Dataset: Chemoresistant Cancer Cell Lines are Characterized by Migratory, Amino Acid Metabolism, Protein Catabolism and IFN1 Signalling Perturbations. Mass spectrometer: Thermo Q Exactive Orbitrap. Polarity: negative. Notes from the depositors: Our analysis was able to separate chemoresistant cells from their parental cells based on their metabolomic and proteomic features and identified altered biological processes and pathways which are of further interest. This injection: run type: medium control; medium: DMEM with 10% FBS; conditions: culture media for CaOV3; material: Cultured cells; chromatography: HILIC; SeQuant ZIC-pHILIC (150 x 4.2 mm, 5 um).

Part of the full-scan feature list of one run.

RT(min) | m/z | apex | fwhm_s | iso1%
10.68 | 157.1230 | 2.2e5 | 30 | -
10.70 | 203.8681 | 3.2e5 | 24 | -
10.70 | 301.7934 | 2.5e5 | 6 | -
10.71 | 806.5373 | 4.7e5 | 7 | -
10.71 | 376.7301 | 1.9e5 | 8 | -
10.71 | 374.7310 | 1.9e5 | 14 | -
10.73 | 227.0046 | 9.7e5 | 11 | -
10.73 | 229.7905 | 4.5e5 | 17 | -
10.73 | 130.0738 | 4.0e5 | 12 | -
10.73 | 363.7329 | 3.9e5 | 21 | -
10.73 | 323.6938 | 2.7e5 | 18 | -
10.74 | 130.1034 | 4.7e5 | 6 | -
10.74 | 409.8466 | 4.7e5 | 14 | -
10.74 | 205.8116 | 4.7e5 | 145 | -
10.74 | 203.8141 | 4.2e5 | 5 | -
10.74 | 259.0725 | 2.6e5 | 9 | -
10.76 | 298.9519 | 5.2e5 | 9 | -
10.76 | 212.0079 | 4.9e5 | 13 | -
10.76 | 131.0844 | 4.6e5 | 10 | -
10.76 | 163.0609 | 3.3e5 | 17 | -
10.78 | 321.0511 | 1.7e6 | 8 | 11
10.78 | 178.0717 | 1.7e6 | 12 | -
10.78 | 210.0108 | 6.3e5 | 18 | -
10.78 | 238.1077 | 3.5e5 | 37 | -
10.78 | 237.1238 | 3.2e5 | 20 | -
10.78 | 214.0065 | 2.7e5 | 15 | -
10.78 | 194.8770 | 1.7e5 | 16 | -
10.79 | 316.9178 | 1.5e6 | 13 | -
10.79 | 300.9500 | 5.1e5 | 8 | -
10.79 | 325.8837 | 3.2e5 | 11 | -
10.79 | 129.0327 | 2.8e5 | 6 | -
10.79 | 170.0800 | 2.6e5 | 9 | -
10.79 | 212.0394 | 2.5e5 | 19 | -
10.79 | 140.0714 | 2.1e5 | 14 | -
10.79 | 250.0116 | 2.0e5 | 9 | -
10.79 | 265.1472 | 1.9e5 | 15 | -
10.79 | 742.4973 | 1.7e5 | 14 | -
10.81 | 318.9158 | 1.8e6 | 14 | -
10.81 | 739.4960 | 1.4e6 | 36 | -
10.81 | 323.1035 | 1.3e6 | 10 | -
